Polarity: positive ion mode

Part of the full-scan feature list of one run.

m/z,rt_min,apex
552.608,3.02,4.5e3
90.526,3.02,4.1e3
742.745,3.02,3.8e3
742.947,3.02,3.7e3
507.772,3.02,2.8e3
743.149,3.02,2.7e3
955.390,3.03,6.8e3
482.217,3.03,6.4e3
649.915,3.03,4.9e3
496.280,3.03,4.6e3
656.752,3.03,3.2e3
656.555,3.03,2.9e3
298.040,3.03,2.7e3
352.836,3.03,2.5e3
608.385,3.03,1.3e4
543.800,3.03,1.0e4
613.797,3.03,6.9e3
613.340,3.03,4.2e3
754.144,3.03,2.9e3
624.785,3.03,2.6e3
545.299,3.03,2.5e3
409.533,3.04,8.3e3
627.797,3.04,6.3e3
830.419,3.04,5.9e3
605.814,3.04,4.6e3
566.596,3.04,4.6e3
467.577,3.04,4.1e3
616.809,3.04,3.8e3
760.884,3.04,3.3e3
553.951,3.04,1.8e4
282.907,3.04,3.4e3
425.202,3.04,2.7e3
741.002,3.04,2.5e3
565.273,3.05,3.3e3
274.137,3.05,5.1e3
239.969,3.06,8.8e3
520.267,3.06,4.3e3
841.035,3.06,2.5e3
572.309,3.06,3.7e3
549.276,3.06,2.5e3
539.791,3.07,1.8e4
719.385,3.07,7.9e3
540.541,3.07,6.1e3
549.527,3.07,3.0e3
633.825,3.07,2.6e3
374.306,3.08,4.2e3
701.862,3.08,2.7e3
496.588,3.08,3.8e3
530.999,3.08,3.6e3
771.159,3.08,3.3e3
530.748,3.08,3.1e3
770.957,3.08,3.0e3
239.966,3.09,8.7e3
771.356,3.09,2.5e3
409.862,3.09,1.8e4
436.253,3.09,1.5e4
614.290,3.09,1.2e4
652.410,3.09,8.0e3
756.854,3.09,6.4e3
606.301,3.09,6.0e3
605.682,3.09,4.4e3
605.886,3.09,4.2e3
756.600,3.09,4.1e3
556.988,3.09,3.5e3
633.262,3.09,3.5e3
606.084,3.09,3.4e3
657.366,3.09,3.2e3
455.226,3.09,2.8e3
422.511,3.09,2.7e3
404.539,3.09,2.6e3
757.101,3.10,6.9e3
326.067,3.10,3.1e3
605.484,3.10,3.1e3
257.975,3.10,7.4e3
650.885,3.11,3.3e3
687.621,3.11,2.8e3
643.298,3.11,1.4e4
803.115,3.11,1.3e4
642.696,3.11,1.1e4
643.498,3.11,8.8e3
536.568,3.11,5.7e3
812.851,3.11,4.9e3
650.485,3.11,4.9e3
650.686,3.11,4.7e3
812.602,3.11,2.9e3
650.284,3.11,2.7e3
686.826,3.12,5.4e3
686.573,3.12,3.7e3
402.930,3.12,2.5e3
402.679,3.12,2.5e3
675.351,3.12,2.6e3
326.826,3.13,1.6e4
940.509,3.13,1.1e4
680.361,3.13,8.2e3
481.750,3.13,5.0e3
470.982,3.13,3.4e3
681.356,3.13,2.8e3
500.724,3.13,2.5e3
521.284,3.13,1.2e4
345.127,3.14,3.7e3
273.166,3.14,1.7e4
696.436,3.14,4.7e3
497.727,3.14,3.7e3
717.344,3.15,3.7e3
561.310,3.15,3.5e3
942.828,3.16,7.9e3
603.595,3.16,6.8e3
934.846,3.16,6.2e3
217.107,3.16,6.1e3
723.675,3.16,5.5e3
641.540,3.16,5.3e3
543.261,3.16,4.6e3
718.353,3.16,4.0e3
543.009,3.16,3.4e3
636.214,3.16,3.3e3
173.079,3.16,2.9e3
953.816,3.16,2.6e3
896.377,3.16,2.6e3
628.892,3.16,1.6e4
711.027,3.16,1.5e4
610.915,3.16,9.5e3
471.921,3.16,8.6e3
472.172,3.16,7.0e3
623.564,3.16,5.4e3
621.565,3.16,3.1e3
634.213,3.16,2.8e3
674.061,3.17,3.6e3
673.809,3.17,3.1e3
495.601,3.17,3.6e3
725.527,3.18,2.7e3
920.868,3.18,2.6e3
527.948,3.19,6.3e3
791.915,3.19,2.8e3
740.459,3.19,3.9e3
271.913,3.19,2.7e3
218.974,3.19,2.6e3
229.142,3.20,8.6e3
61.010,3.20,2.5e3
272.933,3.20,9.2e3
739.760,3.21,3.3e3
503.497,3.21,4.7e3
764.374,3.21,3.0e3
503.244,3.22,4.2e3
670.658,3.22,4.1e3
430.242,3.22,1.2e4
257.975,3.22,7.1e3
271.117,3.22,5.7e3
548.792,3.22,2.6e3
565.802,3.23,7.2e3
188.068,3.23,2.7e3
573.618,3.24,1.1e4
738.904,3.24,1.0e4
430.467,3.24,6.3e3
430.718,3.24,5.9e3
859.921,3.24,3.1e3
829.439,3.24,3.1e3
840.949,3.24,1.6e4
431.708,3.24,1.2e4
829.449,3.24,2.7e3
118.064,3.25,5.2e3
405.676,3.25,3.7e3
406.189,3.25,3.1e3
645.595,3.25,1.7e4
645.344,3.25,1.1e4
860.121,3.25,7.6e3
464.026,3.25,6.3e3
415.292,3.25,6.2e3
655.082,3.25,5.2e3
654.831,3.25,3.9e3
367.041,3.26,1.8e4
445.086,3.26,9.3e3
389.024,3.26,7.2e3
171.060,3.26,6.8e3
595.963,3.26,6.7e3
466.011,3.26,6.6e3
580.311,3.26,6.4e3
446.013,3.26,6.3e3
487.993,3.26,6.1e3
529.002,3.26,6.1e3
626.838,3.26,6.0e3
200.038,3.26,5.6e3
295.056,3.26,5.2e3
321.036,3.26,4.8e3
404.994,3.26,4.4e3
626.582,3.26,4.1e3
198.008,3.26,4.1e3
915.034,3.26,4.0e3
277.045,3.26,3.9e3
772.398,3.26,3.5e3
957.525,3.26,3.5e3
422.999,3.26,3.2e3
345.033,3.26,3.1e3
189.001,3.26,2.8e3
724.518,3.26,2.7e3
392.968,3.26,2.7e3
411.003,3.26,1.3e4
197.040,3.26,5.7e3
233.505,3.26,3.2e3
209.513,3.26,2.5e3
169.046,3.27,7.2e3
900.833,3.27,2.6e3
259.203,3.27,9.9e3
932.250,3.27,5.6e3
932.050,3.27,5.3e3
931.852,3.27,3.9e3
406.048,3.27,2.9e3
666.345,3.28,1.2e4
932.447,3.28,3.7e3
457.214,3.28,2.7e3
739.155,3.28,1.3e4
739.405,3.28,1.2e4
591.526,3.28,1.1e4
591.325,3.28,6.9e3
591.929,3.28,5.6e3
636.054,3.28,4.3e3
635.805,3.28,3.3e3
847.399,3.28,3.0e3
617.296,3.28,2.6e3
591.726,3.29,9.6e3
748.645,3.29,2.8e3
301.076,3.29,2.7e3
256.954,3.29,2.6e3
271.913,3.29,2.5e3
203.063,3.30,7.9e3
315.076,3.30,3.6e3
736.379,3.31,5.0e3
642.309,3.31,3.1e3
602.853,3.32,6.1e3
841.337,3.32,4.5e3
859.810,3.32,3.7e3
185.114,3.33,7.9e3
369.145,3.33,4.0e3
578.280,3.33,2.7e3
651.057,3.33,2.7e3
714.644,3.33,1.4e4
857.471,3.33,1.3e4
987.725,3.33,1.2e4
857.572,3.33,1.1e4
987.477,3.33,1.0e4
987.972,3.33,9.0e3
757.716,3.33,8.6e3
591.644,3.33,7.3e3
952.411,3.33,6.7e3
714.982,3.33,6.3e3
988.228,3.33,6.3e3
987.224,3.33,4.8e3
766.777,3.33,3.1e3
247.083,3.33,2.6e3
797.976,3.33,2.5e3
857.368,3.34,1.2e4
714.808,3.34,1.1e4
952.523,3.34,9.1e3
272.936,3.34,8.3e3
257.979,3.34,6.4e3
857.771,3.34,5.6e3
840.841,3.34,5.5e3
769.250,3.34,5.5e3
705.311,3.34,4.2e3
846.173,3.34,3.9e3
952.854,3.34,5.6e3
952.296,3.34,4.1e3
846.069,3.34,3.4e3
467.301,3.35,2.6e3
659.828,3.35,6.8e3
712.010,3.35,2.8e3
240.150,3.36,1.6e4
715.062,3.36,4.3e3
722.889,3.36,3.7e3
857.876,3.36,3.5e3
678.851,3.36,1.8e4
239.969,3.36,8.7e3
370.505,3.36,6.0e3
555.256,3.36,5.4e3
769.335,3.36,3.6e3
465.551,3.36,3.6e3
703.266,3.37,4.7e3
690.622,3.37,3.3e3
527.956,3.37,3.1e3
659.985,3.37,3.7e3
942.406,3.37,3.0e3
527.702,3.37,2.7e3
940.183,3.38,1.1e4
888.059,3.38,4.3e3
257.135,3.38,3.3e3
942.390,3.38,2.8e3
939.945,3.38,1.4e4
940.236,3.38,7.8e3
659.322,3.38,3.1e3
999.006,3.39,8.0e3
999.124,3.39,4.9e3
697.336,3.39,4.7e3
530.319,3.39,2.9e3
341.131,3.39,2.9e3
998.813,3.39,1.4e4
537.794,3.39,3.9e3
257.975,3.41,6.5e3
834.414,3.41,2.9e3
991.188,3.42,3.0e3
511.326,3.42,2.9e3
670.618,3.42,2.5e3
634.817,3.42,4.3e3
991.313,3.42,3.1e3
203.063,3.43,1.0e4
388.193,3.43,6.3e3
387.137,3.43,3.7e3
220.023,3.43,2.6e3
446.962,3.44,6.8e3
582.967,3.44,6.4e3
595.613,3.44,1.4e4
447.213,3.44,7.0e3
557.957,3.44,4.7e3
892.916,3.44,4.5e3
590.289,3.44,4.5e3
608.262,3.44,3.8e3
884.932,3.44,3.6e3
456.703,3.44,2.6e3
707.950,3.45,5.9e3
533.342,3.45,3.1e3
697.665,3.45,4.0e3
236.999,3.46,2.8e3
573.280,3.48,3.4e3
555.354,3.48,3.2e3
592.251,3.48,2.7e3
304.249,3.48,1.1e4
775.427,3.48,2.6e3
748.736,3.49,4.3e3
763.386,3.49,2.7e3
578.541,3.49,2.5e3
414.187,3.49,6.1e3
118.122,3.49,6.1e3
216.950,3.49,2.6e3
257.979,3.50,6.6e3
789.414,3.50,4.9e3
577.366,3.50,3.3e3
331.209,3.50,8.3e3
98.985,3.50,5.5e3
344.875,3.50,3.4e3
177.952,3.50,2.9e3
239.966,3.51,9.7e3
183.078,3.51,3.6e3
271.913,3.51,2.6e3
371.268,3.51,2.6e3
188.920,3.52,1.0e4
280.098,3.52,5.0e3
578.792,3.52,3.8e3
100.112,3.52,3.0e3
185.022,3.52,6.9e3
167.549,3.52,2.8e3
272.933,3.53,9.3e3
169.045,3.53,5.5e3
257.975,3.54,6.4e3
118.121,3.54,6.2e3
274.965,3.54,2.9e3
256.954,3.54,3.0e3
245.914,3.54,2.7e3
333.201,3.55,8.1e3
176.056,3.55,2.8e3
621.394,3.55,3.3e3
219.896,3.56,3.0e3
236.999,3.56,2.5e3
648.768,3.56,4.9e3
689.878,3.56,4.4e3
920.155,3.56,3.4e3
919.900,3.56,3.0e3
689.625,3.56,2.7e3
920.989,3.57,3.6e3
82.014,3.57,3.4e3
554.262,3.57,3.0e3
613.995,3.57,2.7e3
359.142,3.57,5.4e3
643.406,3.57,3.2e3
877.955,3.57,2.6e3
156.041,3.58,4.3e3
282.907,3.59,3.8e3
199.189,3.59,3.5e3
599.979,3.60,3.6e3
775.139,3.60,2.9e3
774.890,3.60,2.8e3
665.417,3.60,3.5e3
919.273,3.60,2.6e3
687.692,3.60,2.5e3
695.882,3.61,5.0e3
373.159,3.61,3.5e3
919.071,3.61,2.9e3
894.900,3.61,1.3e4
894.650,3.61,1.3e4
895.400,3.61,7.0e3
118.064,3.61,6.9e3
236.168,3.61,5.4e3
607.551,3.61,4.8e3
904.642,3.61,4.7e3
885.162,3.61,4.0e3
900.386,3.61,3.9e3
723.712,3.61,3.7e3
900.139,3.61,3.6e3
890.658,3.61,3.2e3
808.374,3.61,3.1e3
894.398,3.62,7.3e3
903.881,3.62,3.7e3
723.514,3.62,3.1e3
